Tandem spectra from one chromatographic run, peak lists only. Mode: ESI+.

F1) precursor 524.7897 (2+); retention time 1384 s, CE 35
{"mz": [506.266,488.499,507.107,313.579,362.911,289.532,455.286,412.305,470.144,492.961,467.171,349.105,367.763,332.244,362.021,410.958,308.155,490.719,494.237,374.569,383.319,505.655],
 "intensity": [1000,316,248,243,178,176,153,153,139,129,119,116,111,109,94,86,85,85,84,78,78,75]}

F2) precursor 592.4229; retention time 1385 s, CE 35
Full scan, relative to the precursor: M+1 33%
{"mz": [574.402,255.216,575.447,273.214],
 "intensity": [1000,105,41,13]}

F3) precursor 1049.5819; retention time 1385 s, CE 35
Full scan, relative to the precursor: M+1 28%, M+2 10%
{"mz": [1031.451,917.663,431.418,1032.493,430.357,413.463,412.442,593.448],
 "intensity": [1000,29,19,19,17,17,14,13]}

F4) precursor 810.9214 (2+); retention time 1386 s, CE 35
{"mz": [736.565,679.794,680.450,1164.536,665.998,788.118,722.619,1165.535,737.384,1065.343,727.664,793.126,1221.510,994.395,1222.470,1066.347,789.030,780.097,793.879,308.347,1166.564,995.371],
 "intensity": [1000,290,242,207,145,142,140,112,102,78,76,65,59,48,44,40,35,33,31,30,24,21]}

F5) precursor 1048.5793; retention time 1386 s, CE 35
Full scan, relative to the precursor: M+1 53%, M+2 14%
{"mz": [1030.498,916.507,430.402,412.487,1031.475,592.507,394.480,898.552,574.529],
 "intensity": [1000,49,38,35,31,21,12,12,10]}

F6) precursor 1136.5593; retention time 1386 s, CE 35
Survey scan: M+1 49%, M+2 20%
{"mz": [1076.491,1118.512,458.300,620.417,944.539,429.281,1004.412,444.432,1058.391],
 "intensity": [1000,101,59,21,16,15,14,13,11]}

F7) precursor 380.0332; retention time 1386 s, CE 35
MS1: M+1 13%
{"mz": [311.934],
 "intensity": [1000]}

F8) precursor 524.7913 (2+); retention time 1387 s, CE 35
{"mz": [506.268,481.530,488.300,507.362,477.876,809.392,435.173,375.418,705.250,396.328,493.560,489.298,503.161,343.163,491.630,298.049,349.001,379.357,309.190,462.570,422.185,324.875],
 "intensity": [1000,382,325,199,152,135,128,123,108,98,98,91,90,85,79,74,72,68,68,67,64,64]}

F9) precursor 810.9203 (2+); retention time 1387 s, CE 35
{"mz": [736.294,736.962,679.873,680.505,1164.485,788.063,722.549,666.038,793.211,1165.513,1065.530,1221.537,1222.583,994.332,728.165,789.029,727.427,1066.564,793.920,308.248,801.626,1166.573],
 "intensity": [1000,905,570,333,322,314,256,229,175,172,153,110,98,93,77,60,57,57,52,50,49,43]}

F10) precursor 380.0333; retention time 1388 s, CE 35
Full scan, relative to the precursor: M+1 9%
{"mz": [311.935],
 "intensity": [1000]}

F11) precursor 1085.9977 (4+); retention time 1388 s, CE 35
{"mz": [1409.236,1371.504,1403.429,1057.098,1365.613,1053.050,1354.493,1050.160,1045.915,1397.343,1048.601,1359.832,1052.416,1327.786,1394.496,1323.985,1322.315,1317.666,1399.915,1356.566,1337.885,1333.706],
 "intensity": [1000,445,276,218,200,178,113,106,83,82,52,51,48,47,46,46,44,42,42,41,40,40]}

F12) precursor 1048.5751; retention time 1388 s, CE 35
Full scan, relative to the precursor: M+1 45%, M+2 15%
{"mz": [1030.495,916.499,430.435,1031.677,412.478,592.512,886.553,898.467,868.623],
 "intensity": [1000,45,32,30,25,18,16,12,11]}

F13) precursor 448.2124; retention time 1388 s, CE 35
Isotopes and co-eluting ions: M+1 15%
{"mz": [301.161,430.237,319.165,355.147,198.135,327.071,179.095,373.175,308.062,252.159],
 "intensity": [1000,123,56,22,20,18,12,11,11,11]}

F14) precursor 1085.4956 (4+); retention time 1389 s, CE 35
{"mz": [1409.279,1371.437,1050.167,1057.366,1403.409,1052.667,1045.966,1365.481,1048.487,1354.743,1357.142,1041.613,1394.082,1024.628,1359.608,1056.765,1355.883,1362.136,1333.976,1012.764,1404.502,1327.907],
 "intensity": [1000,312,203,171,165,147,137,115,103,90,86,83,81,62,61,60,53,50,49,46,45,44]}

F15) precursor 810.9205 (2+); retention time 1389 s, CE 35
{"mz": [736.553,679.786,680.438,788.048,1164.564,722.599,737.401,1221.488,793.601,665.831,1165.587,1065.447,666.487,1222.563,994.404,727.727,1166.636,788.929,308.109,792.758,1066.391,723.430],
 "intensity": [1000,339,245,176,173,151,96,89,87,87,86,61,52,38,37,35,35,34,31,31,30,27]}

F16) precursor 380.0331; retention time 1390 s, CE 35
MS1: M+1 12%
{"mz": [311.996],
 "intensity": [1000]}

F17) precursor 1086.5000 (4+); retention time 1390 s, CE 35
{"mz": [1409.349,1371.958,1410.024,1053.048,1403.932,1057.464,1366.187,1050.693,1360.389,1046.380,1048.711,1354.756,1403.136,1365.534,1322.789,1356.895,1400.422,1334.143,1366.898,1042.203,1371.042,1044.323],
 "intensity": [1000,683,642,380,236,219,211,181,165,162,139,135,118,116,86,81,70,65,63,62,61,61]}

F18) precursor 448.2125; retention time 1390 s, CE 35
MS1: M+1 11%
{"mz": [301.184,430.150,319.030,326.896,355.138,308.174,198.219,252.105],
 "intensity": [1000,126,62,27,21,14,13,11]}

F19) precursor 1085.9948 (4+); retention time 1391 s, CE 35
{"mz": [1409.170,1371.385,1403.390,1057.193,1050.161,1365.541,1372.004,1053.065,1048.354,1046.260,1399.847,1357.039,1328.276,1041.502,1354.478,1058.710,1285.875,1323.042,1359.851,1388.447,1375.650,1333.928],
 "intensity": [1000,404,233,214,184,161,143,126,100,98,72,70,67,64,59,49,44,44,43,43,42,40]}

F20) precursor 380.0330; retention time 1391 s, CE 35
{"mz": [311.919],
 "intensity": [1000]}

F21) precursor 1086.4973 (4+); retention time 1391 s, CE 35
{"mz": [1409.643,1057.495,1372.275,1371.619,1403.797,1053.063,1046.295,1366.099,1349.188,1397.704,1050.600,1048.733,1408.989,1400.029,1360.591,1355.936,1311.132,1357.110,1333.592,1322.616,1376.473,1324.352],
 "intensity": [1000,232,210,200,188,126,108,108,91,84,76,69,64,59,56,53,50,48,46,45,44,43]}

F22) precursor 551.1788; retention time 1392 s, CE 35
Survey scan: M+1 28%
{"mz": [324.244,207.104,533.185,532.399,438.176,184.140,541.984,494.815,389.287,496.840,369.261,309.214,516.478,421.438,542.988,185.096,471.679,534.136,356.997,536.398,210.202,341.338],
 "intensity": [1000,881,534,251,245,228,226,210,188,184,181,179,170,168,150,142,137,134,131,124,124,122]}

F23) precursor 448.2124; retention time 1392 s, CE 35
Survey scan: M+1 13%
{"mz": [301.200,430.188,319.127,355.123,327.108,198.233,179.132,308.161],
 "intensity": [1000,130,57,23,17,17,13,12]}

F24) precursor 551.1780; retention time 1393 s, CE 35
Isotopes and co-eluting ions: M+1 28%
{"mz": [207.064,324.303,533.140,438.101,369.022,243.109,532.225,534.099,421.145,184.167,175.124,357.204,494.750,388.979,266.087,389.763,422.045,469.981,462.008,357.993,523.738,210.125],
 "intensity": [1000,394,379,344,298,241,231,215,177,172,170,160,156,140,133,125,123,115,113,104,98,89]}

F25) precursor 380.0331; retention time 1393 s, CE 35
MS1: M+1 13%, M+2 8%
{"mz": [311.910],
 "intensity": [1000]}

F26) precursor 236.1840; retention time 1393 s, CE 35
{"mz": [86.109,87.084,166.204],
 "intensity": [1000,627,158]}

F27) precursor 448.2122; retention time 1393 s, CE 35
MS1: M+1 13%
{"mz": [301.152,430.158,319.030,326.982,355.154,198.213,179.126,308.205,252.247,373.084],
 "intensity": [1000,149,64,30,24,16,15,14,11,11]}

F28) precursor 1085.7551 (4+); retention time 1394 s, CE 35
{"mz": [1409.035,1371.593,1409.799,1057.084,1050.224,1365.447,1052.660,1403.281,1370.946,1372.327,1045.907,1404.058,1360.108,1048.208,1399.837,1366.384,1397.516,1024.659,1316.814,1402.650,1354.163,1356.350],
 "intensity": [1000,379,315,242,198,176,171,170,163,146,135,118,116,91,86,85,79,78,70,58,58,54]}

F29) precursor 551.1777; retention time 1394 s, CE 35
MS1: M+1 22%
{"mz": [207.165,421.262,533.233,532.366,324.130,422.243,358.030,438.162,369.156,470.087,494.759,357.127,184.146,516.181,430.341,266.092,386.178,533.971,515.261,389.710,210.171,530.805],
 "intensity": [1000,729,316,313,307,252,156,152,151,150,128,115,98,94,83,77,76,76,73,73,71,65]}

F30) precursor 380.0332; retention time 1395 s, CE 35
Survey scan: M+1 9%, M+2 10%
{"mz": [311.913],
 "intensity": [1000]}

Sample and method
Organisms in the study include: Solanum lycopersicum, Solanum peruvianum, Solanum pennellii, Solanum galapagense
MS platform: LTQ-FT (Thermo Fisher Scientific)
This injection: tissue: fruit; cultivar: LA3858; organism: Solanum peruvianum
Project: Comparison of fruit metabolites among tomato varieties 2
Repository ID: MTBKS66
